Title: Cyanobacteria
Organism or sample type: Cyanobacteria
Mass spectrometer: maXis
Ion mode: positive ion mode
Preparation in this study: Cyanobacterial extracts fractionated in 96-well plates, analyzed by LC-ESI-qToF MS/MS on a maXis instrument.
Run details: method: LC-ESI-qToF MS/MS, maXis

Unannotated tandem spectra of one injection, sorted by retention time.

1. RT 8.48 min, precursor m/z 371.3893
m/z (Th),abundance
307.224,999
369.227,581
369.233,542
159.083,465
105.074,441
241.993,403
133.087,395
173.099,395
218.017,387
261.121,387
146.108,372
254.216,372
281.149,372
307.251,364
177.169,341
329.245,341
197.048,333
285.006,333
326.022,333
270.319,318
327.158,310
145.063,302

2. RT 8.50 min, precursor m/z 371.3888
m/z (Th),abundance
369.195,999
369.234,389
307.223,362
369.274,332
310.052,301
359.211,261
332.158,248
227.131,230
175.144,225
146.105,212
253.218,212
218.865,203
355.371,194
203.022,190
288.919,190
231.167,186
195.100,181
286.173,181
155.093,177
201.040,177
236.993,177
109.099,172

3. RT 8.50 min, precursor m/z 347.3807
m/z (Th),abundance
345.241,999
303.229,803
247.204,679
285.221,451
277.097,444
133.083,339
237.180,320
152.062,313
301.120,307
345.154,307
278.892,300
179.106,294
246.187,294
260.896,287
285.907,287
328.239,281
304.982,274
202.008,268
231.100,255
281.904,255
223.169,248
321.211,248

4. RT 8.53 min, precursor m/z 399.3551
m/z (Th),abundance
333.240,999
334.243,288
397.210,80
321.238,62
331.180,61
203.022,54
261.041,51
364.320,45
379.864,45
231.088,45
374.981,45
351.260,44
181.052,42
318.180,42
170.008,41
335.244,41
264.952,40
210.016,39
338.670,39
265.953,38
325.207,37
387.228,37

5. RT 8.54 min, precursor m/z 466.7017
m/z (Th),abundance
333.239,999
334.242,299
349.755,157
333.683,148
406.170,148
242.288,145
330.217,133
407.194,133
375.845,120
135.008,114
290.053,114
294.195,111
407.286,111
349.227,108

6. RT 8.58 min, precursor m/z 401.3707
m/z (Th),abundance
333.239,999
399.214,215
399.282,195
334.243,160
362.867,69
287.147,63
201.014,61
326.217,61
335.249,58
295.152,56
260.036,55
275.130,53
333.294,51
179.069,50
116.070,48
241.196,48
325.221,48
139.005,47
193.010,47
341.209,47
360.185,47
231.049,46

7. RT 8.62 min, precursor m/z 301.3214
m/z (Th),abundance
207.173,999
215.178,711
239.179,671
253.217,671
257.191,653
189.163,435
121.101,383
263.200,336
119.085,303
159.116,299
135.116,259
143.141,247
279.194,243
213.159,241
123.114,239
279.704,239
131.084,235
147.114,235
229.193,216
105.069,202
135.078,194
133.099,179

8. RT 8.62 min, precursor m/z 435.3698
m/z (Th),abundance
217.082,999
241.118,294
218.087,180
184.885,77
219.088,60
314.221,47
242.123,46
174.022,44
279.201,43
298.223,42
145.085,41
158.960,37
406.111,37
432.290,37
337.240,37
299.117,34
307.222,34
288.930,33
369.243,33
374.254,33
208.109,32
253.877,32

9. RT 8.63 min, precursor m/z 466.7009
m/z (Th),abundance
346.192,999
185.158,965
209.158,965
157.037,896
207.099,861
267.803,844
327.934,844
393.250,844
463.288,844
181.090,810
449.330,810
191.105,775
443.227,775
449.364,775
463.755,758
399.092,724
241.214,706
223.071,689
226.094,689
149.096,654
265.960,637
267.146,637

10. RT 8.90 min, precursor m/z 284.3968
m/z (Th),abundance
207.173,999
189.163,960
109.101,400
119.084,388
208.177,297
190.165,283
253.215,258
165.160,232
95.085,222
183.138,202
254.215,178
169.124,173
147.116,171
157.128,136
161.127,136
125.099,129
141.088,127
99.081,122
107.086,122
134.108,122
212.955,122
96.092,119

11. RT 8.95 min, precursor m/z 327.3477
m/z (Th),abundance
310.257,999
99.081,960
245.878,960
137.101,941
289.205,921
219.176,901
186.215,882
148.118,862
181.111,843
285.277,764
125.058,745
251.245,745
273.225,725
325.206,706
142.936,686
281.228,686
284.294,627

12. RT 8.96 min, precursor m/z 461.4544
m/z (Th),abundance
153.050,999
137.134,705
191.118,705
415.092,705
327.933,691
331.228,691
324.227,676
214.101,661
352.327,647
332.233,632
158.964,603
394.208,603
149.030,588
150.022,573
459.229,573
458.238,529
459.356,529
327.226,514
333.235,441

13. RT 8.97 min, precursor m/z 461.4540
m/z (Th),abundance
158.967,999
153.056,964
331.225,848
311.218,639
159.046,615
392.255,615
258.014,558
449.965,558
423.276,511
424.821,511
433.104,500
445.817,488
175.956,465
165.124,441
177.079,441
177.050,430
171.060,418
303.027,418
332.229,418
154.049,406
356.293,406
376.789,406

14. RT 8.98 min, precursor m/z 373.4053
m/z (Th),abundance
305.245,999
371.258,999
295.134,820
307.222,807
161.132,692
198.152,640
308.227,640
258.004,602
329.847,589
300.156,577
333.213,577
200.160,563
220.930,551
189.162,538
243.006,538
288.932,538
269.266,525
181.092,512
329.244,512
371.162,512
306.888,500
195.063,487

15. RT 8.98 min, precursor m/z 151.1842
m/z (Th),abundance
135.104,999
120.078,558
134.096,310
136.106,271
121.083,227
137.118,191
108.081,170
149.054,155
106.061,122
119.975,104

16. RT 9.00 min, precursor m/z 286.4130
m/z (Th),abundance
189.162,999
207.173,627
190.167,154
109.103,150
165.163,130
253.220,123
208.173,120
161.131,111
151.114,94
97.062,71
137.092,68
93.067,66
125.098,64
121.098,63
170.127,63
140.119,60
183.154,57
215.098,57
147.115,56
172.115,56
203.132,56
149.127,55

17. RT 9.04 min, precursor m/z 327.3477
m/z (Th),abundance
325.211,999
279.232,782
223.177,651
233.195,597
155.107,565
280.235,565
195.191,543
283.191,543
141.129,510
252.885,489
267.265,467
281.242,456
207.116,445
285.073,445
325.270,445
117.068,424
160.075,402
261.133,402
259.939,391
325.167,380
189.162,337

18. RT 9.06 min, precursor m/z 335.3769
m/z (Th),abundance
333.239,999
333.206,207
332.327,95
119.081,85
297.806,80
202.200,77
277.150,77
315.201,77
328.206,77
159.047,72
256.881,72
221.134,70
243.068,65
158.957,64
300.287,60
225.143,59
333.155,47

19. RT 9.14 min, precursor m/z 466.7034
m/z (Th),abundance
432.296,999
463.789,698
391.221,509
464.298,480
177.094,403
392.228,373
463.273,369
463.371,354
392.776,301
370.310,291
445.284,291
177.137,281
155.105,276
158.093,276
190.159,272
433.301,272
270.319,257
370.248,242
314.710,238
143.059,233
242.282,233
287.216,233

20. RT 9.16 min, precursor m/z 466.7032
m/z (Th),abundance
446.259,999
158.966,791
177.095,791
177.165,752
398.916,701
225.232,688
281.199,662
400.812,662
111.114,623
403.363,610
453.226,610
463.782,610
305.248,597
306.177,597
463.270,584
464.291,558
370.283,532
240.260,506
449.240,506
243.093,493
261.214,480
335.046,480

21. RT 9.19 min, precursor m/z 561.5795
m/z (Th),abundance
315.193,999
515.370,662
516.375,412
316.194,332
343.222,313
344.232,157
517.374,157
345.240,128
233.148,110
287.196,110
245.163,106
288.920,96
529.323,93
559.556,90
317.199,87
356.928,83
173.090,75
258.270,72
235.152,70
248.879,70
517.493,70
172.084,68

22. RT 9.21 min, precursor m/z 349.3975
m/z (Th),abundance
347.253,999
160.867,772
282.967,591
329.208,568
245.878,556
235.207,522
283.167,500
218.196,465
287.018,465
318.158,465
235.925,454
161.127,443
171.810,443
286.182,420
347.185,352
347.160,307

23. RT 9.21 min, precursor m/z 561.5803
m/z (Th),abundance
515.370,999
516.372,341
343.222,287
315.194,284
316.192,170
275.157,141
344.229,123
301.212,119
173.092,96
241.143,91
223.130,86
273.182,75
517.374,74
239.124,63
258.190,63
341.829,62
365.264,59
558.559,57
273.146,54
362.234,54
159.122,53
161.058,53

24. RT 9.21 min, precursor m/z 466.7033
m/z (Th),abundance
431.776,999
359.225,816
423.100,605
392.240,562
393.221,562
386.234,535
382.010,520
156.075,506
165.093,506
270.980,506
369.908,506

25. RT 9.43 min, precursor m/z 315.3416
m/z (Th),abundance
313.208,999
203.066,729
235.209,500
295.154,500
185.133,480
275.242,480
204.075,470
151.143,450
189.091,450
275.030,450
154.167,420
165.127,410
313.699,410
249.177,400
119.081,380
221.137,380
237.215,330

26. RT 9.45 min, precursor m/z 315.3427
m/z (Th),abundance
203.071,999
313.206,507
266.173,419
313.247,375
109.028,367
273.110,360
312.723,338
245.192,323
236.209,301
235.201,272
157.161,265
313.177,265
232.945,257

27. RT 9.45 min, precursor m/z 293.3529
m/z (Th),abundance
247.206,999
205.195,583
229.196,419
219.210,251
160.132,248
181.121,235
107.084,215
149.092,176
135.079,171
133.098,168
121.101,165
149.026,165
163.145,165
93.069,157
149.134,148
248.208,137
163.111,135
135.117,124
125.096,119
195.140,115
206.199,113
109.099,109

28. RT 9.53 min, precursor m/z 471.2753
m/z (Th),abundance
172.115,999
116.051,335
469.289,329
173.116,258
286.039,208
469.246,181
468.542,178
337.061,163
395.348,160
315.216,157
265.957,148
288.027,142
218.062,128
327.741,128
270.087,125
284.022,122
129.148,119
427.908,119
316.234,116
361.239,116
268.025,113
348.933,113

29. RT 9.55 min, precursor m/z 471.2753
m/z (Th),abundance
172.115,999
469.294,562
116.053,554
468.547,284
286.035,231
173.118,219
395.164,185
315.191,180
469.378,173
265.965,160
275.152,151
230.127,119
288.936,119
215.107,117
274.084,117
288.036,117
273.182,112
428.302,112
226.950,107
268.030,107
401.942,102
117.050,97

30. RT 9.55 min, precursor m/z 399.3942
m/z (Th),abundance
185.068,999
271.206,796
159.118,780
200.954,780
322.278,765
348.896,765
145.020,703
396.456,703
330.249,671
366.182,656
128.969,625
329.245,609
207.082,593
359.293,562
128.949,546
272.170,546
341.285,546
386.954,546
397.214,500

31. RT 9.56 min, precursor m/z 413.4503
m/z (Th),abundance
411.248,999
410.758,547
343.247,480
287.200,470
375.196,442
144.099,432
411.278,403
367.230,394
367.280,394
371.162,384
172.113,374
149.015,365
369.174,365
137.130,355
173.130,355
228.061,346
371.295,346
411.325,346

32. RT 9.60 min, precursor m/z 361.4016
m/z (Th),abundance
158.963,999
226.951,902
359.172,330
151.154,282
323.275,238
125.132,233
121.061,216
345.762,207
183.114,202
267.265,202
295.018,202
305.990,202
240.115,194
275.162,194
305.158,194
259.201,189
341.293,189
149.022,180
158.992,180
263.241,180
277.136,180
305.200,180

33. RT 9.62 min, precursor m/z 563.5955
m/z (Th),abundance
275.161,999
517.386,850
518.387,389
346.245,203
226.952,194
345.238,187
561.392,156
276.165,149
430.914,131
347.252,108
519.388,94
362.924,65
250.957,63
193.123,61
239.126,61
352.860,60
199.150,59
266.072,58
224.140,57
249.268,56
248.166,54
294.932,53

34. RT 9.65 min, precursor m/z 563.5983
m/z (Th),abundance
275.161,999
517.385,648
518.388,314
345.243,268
346.246,224
347.254,177
226.951,169
362.925,129
276.162,117
521.329,116
241.141,104
519.382,99
430.916,95
158.963,63
320.154,59
291.191,58
522.322,58
424.892,56
179.181,52
515.853,52
233.151,51
363.008,51

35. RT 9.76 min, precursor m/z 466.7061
m/z (Th),abundance
463.781,999
464.299,954
464.289,832
242.279,821
329.241,755
400.241,655
367.261,621
226.951,599
116.073,566
235.134,555
424.301,555
317.212,533
431.715,522
269.081,511
463.270,511
465.162,511
241.134,500
265.962,500
382.275,488
425.232,477
243.942,466
295.939,455

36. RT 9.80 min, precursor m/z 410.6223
m/z (Th),abundance
324.240,999
323.232,980
125.055,942
360.250,942
385.308,903
260.961,865
243.280,846
314.111,807
140.901,788
172.111,769
245.059,769
352.282,769
346.140,730
388.298,730
145.105,711
372.170,711
408.222,711

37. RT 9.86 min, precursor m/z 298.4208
m/z (Th),abundance
257.245,999
184.888,511
111.089,402
165.015,304
275.258,304
195.122,293
252.872,276
296.297,264
96.953,253
253.958,247
210.186,241
229.240,241
229.215,235
275.750,230
117.097,218
219.000,213
212.169,207
163.149,201
232.973,201
230.215,195

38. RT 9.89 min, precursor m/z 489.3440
m/z (Th),abundance
413.260,999
489.347,756
487.324,723
329.203,638
414.280,605
182.947,388
133.101,368
337.169,355
356.901,316
362.910,316
136.009,309
445.304,302
248.220,289
458.381,289
316.194,283
363.168,283
401.174,283
137.128,276
173.130,276
287.128,276
454.291,276
129.986,270

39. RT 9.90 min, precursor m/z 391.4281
m/z (Th),abundance
149.021,999
279.160,340
389.249,303
261.148,242
389.134,204
389.177,204
151.092,193
122.031,189
234.061,189
253.134,182
349.277,182
348.285,174
180.913,163
388.288,155
167.032,151
222.102,151
331.167,148
193.096,144
247.133,144
372.222,144
135.926,136
325.162,136

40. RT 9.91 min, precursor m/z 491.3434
m/z (Th),abundance
489.160,999
329.206,240
488.325,172
288.922,94
413.264,79
184.936,74
489.344,70
330.210,64
315.188,58
317.831,52
488.820,47
182.942,46
301.215,45
471.795,45
283.268,45
355.261,44
339.306,43
201.149,42
287.193,41
471.345,41
431.031,40
473.148,39

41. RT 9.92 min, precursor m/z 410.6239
m/z (Th),abundance
117.067,999
301.139,909
119.084,730
161.130,651
328.230,640
132.088,539
370.783,527
351.270,505
186.134,494
199.139,494
308.102,494
285.227,483
361.229,483
128.954,460
219.138,427
155.083,415
391.246,393
327.232,382
408.156,370
371.165,292

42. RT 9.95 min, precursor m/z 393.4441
m/z (Th),abundance
149.023,999
247.137,167
329.035,154
332.186,154
328.288,151
367.123,151
124.992,142
141.118,139
142.977,139
240.967,139
391.255,139
329.241,132
170.891,126
323.192,126
365.162,126
183.112,120
243.214,120
341.152,120
333.277,117
168.034,113
261.145,113
250.968,110

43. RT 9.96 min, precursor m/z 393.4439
m/z (Th),abundance
149.023,999
279.163,277
137.991,262
261.152,222
327.934,222
158.965,212
306.256,212
167.032,207
139.108,202
215.179,202
242.931,202
331.179,202
107.965,197
197.198,197
391.332,192
123.940,182
113.132,172

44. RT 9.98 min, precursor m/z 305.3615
m/z (Th),abundance
179.139,999
213.184,965
155.107,914
221.985,880
270.150,830
303.237,796
185.143,779
161.093,762
157.118,711
273.881,677
125.876,660
282.001,660
174.136,643
303.192,626

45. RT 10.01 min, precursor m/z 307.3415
m/z (Th),abundance
305.158,999
305.243,769
305.208,81
216.901,69
283.188,65
198.882,63
240.776,63
187.103,62
227.116,61
99.079,59
244.169,58
304.822,57
139.145,54
217.880,54
173.131,53
135.116,51
149.138,50
269.286,49
206.159,48
184.094,47
289.136,45
121.098,43

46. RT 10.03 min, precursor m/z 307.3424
m/z (Th),abundance
305.158,999
305.244,260
149.019,66
244.056,54
187.151,44
243.205,41
261.262,41
305.297,41
138.135,40
208.031,40
286.017,40
153.164,39
291.233,38
177.128,37
195.026,37
223.169,37
87.041,36
123.122,36
180.146,35
145.098,34
174.130,34
177.162,33

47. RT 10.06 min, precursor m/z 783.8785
m/z (Th),abundance
393.298,999
413.267,452
394.301,259
414.270,120
301.141,51
395.304,36

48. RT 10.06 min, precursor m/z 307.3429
m/z (Th),abundance
305.156,999
183.117,125
252.201,115
173.138,107
219.987,96
149.024,94
240.902,92
196.975,86
276.143,84
221.184,82
265.161,80
305.241,78
199.072,76

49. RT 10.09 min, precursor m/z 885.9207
m/z (Th),abundance
495.299,999
413.265,336
496.302,303
414.267,103
497.306,40
301.141,38

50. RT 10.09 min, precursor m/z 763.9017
m/z (Th),abundance
393.297,999
394.300,170
158.965,148
377.303,106
395.300,103
375.260,94
759.457,84
243.292,83
377.255,81
634.349,81
413.265,79
281.169,77
238.954,76
306.898,76
218.897,74
307.229,74
422.705,74
761.498,74
129.989,72
376.248,72
393.472,72
748.682,72

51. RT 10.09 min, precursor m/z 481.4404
m/z (Th),abundance
413.266,999
414.268,323
415.272,105
301.140,41
302.139,32

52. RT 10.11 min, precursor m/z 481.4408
m/z (Th),abundance
413.266,999
414.268,287

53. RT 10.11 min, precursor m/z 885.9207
m/z (Th),abundance
495.298,999
413.264,545
496.303,317
414.265,205
498.899,169
226.953,163
494.563,128
158.962,113
492.551,93
495.565,88
427.281,85
301.137,80
362.920,79
498.243,76
499.324,72
415.275,62
413.316,61
430.912,58
497.310,56
499.246,53
242.982,50
512.225,49

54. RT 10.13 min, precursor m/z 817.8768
m/z (Th),abundance
429.240,999
413.266,954
427.282,764
430.241,329
414.267,289
815.523,288
431.234,266
428.284,191
431.164,136
425.260,133
425.489,119
302.150,113
226.948,100
158.966,84
249.148,77
414.333,77
301.145,72
427.397,71
541.329,71
282.323,67
353.244,67
566.898,65

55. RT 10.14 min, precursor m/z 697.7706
m/z (Th),abundance
307.225,999
413.267,522
430.915,264
226.952,262
414.270,174
308.227,138
309.231,124
301.146,122
311.291,112
189.014,99
155.088,93
271.090,85
265.971,83
377.220,81
650.466,81
385.245,80
423.261,80
160.966,78
135.118,76
167.004,76
171.000,76
362.924,76

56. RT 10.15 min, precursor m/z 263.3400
m/z (Th),abundance
261.131,999
245.225,260
161.128,140
246.227,117
179.174,96
219.210,93
107.085,89
219.862,79
135.115,72
159.115,69
133.101,67
109.097,66
137.130,64
189.156,64
245.253,63
131.086,60
164.146,58
176.145,58
190.123,57
119.086,55
149.132,55
167.181,55

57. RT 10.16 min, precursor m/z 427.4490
m/z (Th),abundance
226.952,999
425.265,503
123.088,452
288.919,423
161.096,387
302.149,387
261.080,365
109.100,335
389.286,328
337.130,321
415.679,321
393.363,314
349.260,306
425.320,306
245.059,299
341.149,299
388.289,284
207.104,277
313.188,277
385.230,277
375.192,270
173.038,263

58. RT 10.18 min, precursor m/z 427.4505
m/z (Th),abundance
226.950,999
425.269,248
158.962,184
383.220,140
311.298,114
425.326,112
413.326,107
301.142,103
288.920,101
109.100,94
357.109,94
260.036,90
418.308,90
299.165,88
385.225,88
370.241,85
217.118,81
247.101,79
388.272,77
302.143,74
424.488,61

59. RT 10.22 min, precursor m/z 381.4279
m/z (Th),abundance
379.191,999
311.134,697
309.283,578
310.292,578
175.106,552
155.106,526
365.260,473
349.132,460
379.298,460

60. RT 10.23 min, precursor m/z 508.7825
m/z (Th),abundance
506.334,999
505.325,844
425.323,766
371.158,678
368.701,622
202.119,577
440.950,533
284.332,522
254.293,466
317.196,466
256.295,455
427.319,455
506.214,455
226.948,444
265.272,444
307.892,444
147.005,433
442.309,433
253.182,422
305.251,422
488.340,422
133.084,411
